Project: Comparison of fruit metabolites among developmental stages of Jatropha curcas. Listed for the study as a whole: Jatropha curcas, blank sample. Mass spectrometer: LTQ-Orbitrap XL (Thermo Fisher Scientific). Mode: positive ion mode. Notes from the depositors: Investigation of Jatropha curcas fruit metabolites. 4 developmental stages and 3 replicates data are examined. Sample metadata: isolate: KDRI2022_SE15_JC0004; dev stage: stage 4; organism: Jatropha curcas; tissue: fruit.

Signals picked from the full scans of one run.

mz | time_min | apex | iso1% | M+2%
176.032 | 13.05 | 2.4e5 | - | -
509.199 | 13.05 | 8.7e4 | - | -
282.155 | 13.05 | 4.1e4 | - | -
297.077 | 13.05 | 3.9e4 | - | -
234.097 | 13.05 | 3.7e4 | - | -
204.027 | 13.08 | 3.6e5 | 6 | -
311.127 | 13.08 | 1.0e5 | - | -
392.288 | 13.08 | 9.2e4 | - | -
185.117 | 13.08 | 3.9e4 | - | -
189.123 | 13.11 | 2.1e5 | - | -
297.118 | 13.11 | 1.9e5 | - | -
625.276 | 13.11 | 1.1e5 | - | -
151.097 | 13.11 | 7.8e4 | - | -
367.082 | 13.11 | 7.4e4 | - | -
290.171 | 13.11 | 4.8e4 | - | -
319.100 | 13.11 | 4.3e4 | - | -
270.081 | 13.11 | 3.3e4 | - | -
135.065 | 13.15 | 1.5e5 | - | -
205.113 | 13.15 | 9.7e4 | - | -
149.081 | 13.15 | 9.1e4 | - | -
328.160 | 13.15 | 8.6e4 | - | -
512.161 | 13.15 | 5.4e4 | - | -
263.089 | 13.15 | 3.6e4 | - | -
207.159 | 13.15 | 3.5e4 | - | -
335.092 | 13.15 | 3.4e4 | - | -
321.076 | 13.15 | 3.4e4 | - | -
153.016 | 13.15 | 3.3e4 | - | -
348.129 | 13.15 | 3.3e4 | - | -
127.039 | 13.18 | 1.4e5 | - | -
279.107 | 13.18 | 5.3e4 | - | -
227.164 | 13.18 | 4.4e4 | - | -
197.081 | 13.18 | 3.4e4 | - | -
1118.723 | 13.21 | 1.8e5 | - | -
385.170 | 13.21 | 1.6e5 | - | -
190.050 | 13.21 | 1.5e5 | - | -
303.105 | 13.21 | 1.5e5 | - | -
326.181 | 13.21 | 1.4e5 | - | -
319.079 | 13.21 | 1.0e5 | - | -
190.144 | 13.21 | 9.3e4 | - | -
394.171 | 13.21 | 8.7e4 | - | -
305.081 | 13.21 | 7.2e4 | - | -
351.087 | 13.21 | 6.7e4 | - | -
119.070 | 13.21 | 6.3e4 | - | -
180.552 | 13.21 | 5.2e4 | - | -
101.060 | 13.21 | 5.2e4 | - | -
194.042 | 13.21 | 4.9e4 | - | -
215.066 | 13.21 | 4.1e4 | - | -
281.123 | 13.21 | 4.0e4 | - | -
159.077 | 13.24 | 1.4e5 | - | -
206.102 | 13.24 | 1.0e5 | - | -
315.071 | 13.24 | 9.1e4 | - | -
181.073 | 13.24 | 4.5e4 | - | -
185.045 | 13.24 | 3.8e4 | - | -
146.081 | 13.27 | 9.0e4 | - | -
365.146 | 13.27 | 5.8e4 | - | -
159.113 | 13.30 | 1.2e5 | - | -
333.082 | 13.30 | 1.0e5 | - | -
350.108 | 13.30 | 8.4e4 | - | -
196.154 | 13.30 | 5.3e4 | - | -
415.699 | 13.34 | 4.6e4 | - | -
1068.325 | 13.34 | 3.9e4 | - | -
411.951 | 13.37 | 8.7e4 | - | -
462.896 | 13.37 | 8.4e4 | - | -
322.128 | 13.37 | 5.3e4 | - | -
346.197 | 13.37 | 5.1e4 | - | -
262.165 | 13.37 | 4.9e4 | - | -
163.000 | 13.37 | 4.3e4 | - | -
212.092 | 13.37 | 3.5e4 | - | -
161.081 | 13.40 | 6.1e4 | - | -
510.022 | 13.43 | 2.6e5 | 11 | -
385.170 | 13.43 | 7.4e4 | - | -
492.995 | 13.43 | 7.2e4 | - | -
235.175 | 13.43 | 6.4e4 | - | -
219.086 | 13.43 | 4.1e4 | - | -
575.990 | 13.43 | 4.0e4 | - | -
553.053 | 13.43 | 3.6e4 | - | -
527.048 | 13.46 | 1.3e5 | - | -
430.065 | 13.46 | 7.4e4 | - | -
415.198 | 13.46 | 5.0e4 | - | -
557.980 | 13.46 | 4.3e4 | - | -
263.112 | 13.49 | 7.0e4 | - | -
472.202 | 13.49 | 3.9e4 | - | -
208.047 | 13.52 | 2.3e5 | - | -
1119.726 | 13.52 | 1.3e5 | - | -
184.060 | 13.52 | 6.2e4 | - | -
412.202 | 13.52 | 4.3e4 | - | -
430.192 | 13.52 | 3.7e4 | - | -
314.269 | 13.55 | 4.5e4 | - | -
185.117 | 13.55 | 3.5e4 | - | -
168.102 | 13.62 | 2.7e5 | - | -
151.075 | 13.62 | 1.2e5 | - | -
235.186 | 13.62 | 6.3e4 | - | -
184.133 | 13.62 | 6.3e4 | - | -
267.144 | 13.62 | 4.8e4 | - | -
387.140 | 13.62 | 3.6e4 | - | -
174.076 | 13.62 | 3.6e4 | - | -
378.045 | 13.62 | 3.4e4 | - | -
145.050 | 13.65 | 3.2e5 | - | -
440.077 | 13.65 | 8.9e4 | - | -
394.071 | 13.65 | 8.4e4 | - | -
300.108 | 13.65 | 7.5e4 | - | -
253.118 | 13.65 | 5.5e4 | - | -
392.095 | 13.65 | 5.5e4 | - | -
548.598 | 13.65 | 4.6e4 | - | -
835.410 | 13.65 | 4.2e4 | - | -
213.076 | 13.65 | 4.0e4 | - | -
215.139 | 13.65 | 3.9e4 | - | -
500.134 | 13.65 | 3.7e4 | - | -
320.134 | 13.68 | 5.7e4 | - | -
158.081 | 13.68 | 5.6e4 | - | -
298.115 | 13.71 | 1.9e5 | - | -
243.650 | 13.71 | 4.5e4 | - | -
166.123 | 13.75 | 2.9e5 | - | -
286.092 | 13.75 | 2.9e5 | - | -
312.129 | 13.75 | 9.1e4 | - | -
393.139 | 13.75 | 4.8e4 | - | -
520.261 | 13.75 | 3.9e4 | - | -
286.128 | 13.78 | 2.5e5 | - | -
217.155 | 13.78 | 1.4e5 | - | -
144.066 | 13.78 | 9.0e4 | - | -
545.944 | 13.78 | 8.7e4 | - | -
447.209 | 13.78 | 6.2e4 | - | -
383.174 | 13.78 | 4.6e4 | - | -
106.065 | 13.78 | 4.4e4 | - | -
415.699 | 13.78 | 4.3e4 | - | -
304.139 | 13.81 | 6.2e4 | - | -
333.082 | 13.81 | 4.4e4 | - | -
315.071 | 13.84 | 1.0e5 | - | -
259.129 | 13.84 | 6.5e4 | - | -
556.607 | 13.84 | 3.3e4 | - | -
178.036 | 13.90 | 4.2e4 | - | -
173.076 | 13.93 | 1.8e5 | 24 | -
150.073 | 13.93 | 9.1e4 | - | -
345.144 | 13.93 | 5.4e4 | - | -
433.229 | 13.93 | 5.2e4 | - | -
382.171 | 13.96 | 2.6e5 | - | -
220.118 | 13.96 | 1.1e5 | - | -
369.139 | 13.96 | 5.7e4 | - | -
275.076 | 13.96 | 4.4e4 | - | -
267.134 | 14.00 | 6.6e4 | - | -
452.176 | 14.00 | 4.6e4 | - | -
547.238 | 14.03 | 9.0e4 | 104 | -
150.055 | 14.03 | 5.9e4 | - | -
553.596 | 14.03 | 4.8e4 | - | -
163.097 | 14.06 | 2.7e5 | - | -
325.149 | 14.06 | 1.7e5 | - | -
145.086 | 14.06 | 1.5e5 | - | -
342.176 | 14.06 | 7.4e4 | - | -
235.186 | 14.06 | 7.3e4 | - | -
349.107 | 14.06 | 5.7e4 | - | -
235.174 | 14.06 | 5.5e4 | - | -
534.936 | 14.06 | 4.1e4 | - | -
101.060 | 14.06 | 4.0e4 | - | -
297.108 | 14.09 | 7.5e4 | 31 | -
103.112 | 14.12 | 3.7e5 | - | -
139.039 | 14.15 | 3.8e5 | 6 | -
315.029 | 14.15 | 3.3e5 | 10 | -
361.035 | 14.15 | 2.9e5 | 14 | -
476.176 | 14.15 | 2.3e5 | - | -
267.048 | 14.15 | 1.9e5 | - | -
513.082 | 14.15 | 1.6e5 | - | -
183.037 | 14.15 | 1.3e5 | - | -
199.060 | 14.15 | 1.1e5 | - | -
162.523 | 14.15 | 9.3e4 | - | -
240.134 | 14.15 | 8.5e4 | - | -
283.021 | 14.15 | 7.9e4 | - | -
157.050 | 14.15 | 7.8e4 | - | -
264.039 | 14.15 | 7.2e4 | - | -
216.159 | 14.15 | 6.2e4 | - | -
235.175 | 14.15 | 5.5e4 | - | -
375.087 | 14.15 | 4.9e4 | - | -
630.285 | 14.15 | 4.9e4 | 75 | -
361.053 | 14.15 | 4.4e4 | - | -
472.166 | 14.15 | 4.0e4 | - | -
335.036 | 14.15 | 3.3e4 | - | -
166.086 | 14.18 | 2.4e5 | - | -
382.171 | 14.18 | 2.3e5 | - | -
629.951 | 14.18 | 8.7e4 | - | -
443.176 | 14.18 | 6.7e4 | - | -
168.066 | 14.18 | 6.2e4 | - | -
559.087 | 14.18 | 5.9e4 | - | -
281.113 | 14.18 | 5.5e4 | - | -
171.529 | 14.18 | 5.0e4 | - | -
344.990 | 14.18 | 4.6e4 | - | -
449.087 | 14.18 | 3.4e4 | - | -
460.202 | 14.18 | 3.3e4 | - | -
206.102 | 14.22 | 5.3e4 | - | -
235.169 | 14.22 | 3.6e4 | - | -
121.086 | 14.25 | 6.6e4 | - | -
320.134 | 14.28 | 1.3e5 | - | -
246.097 | 14.28 | 9.1e4 | - | -
141.055 | 14.28 | 4.8e4 | - | -
303.107 | 14.28 | 3.6e4 | - | -
465.103 | 14.28 | 3.4e4 | - | -
134.063 | 14.31 | 7.4e4 | - | -
413.165 | 14.31 | 7.2e4 | - | -
120.024 | 14.31 | 7.1e4 | - | -
315.123 | 14.31 | 5.9e4 | - | -
355.102 | 14.31 | 4.7e4 | - | -
173.076 | 14.31 | 4.5e4 | - | -
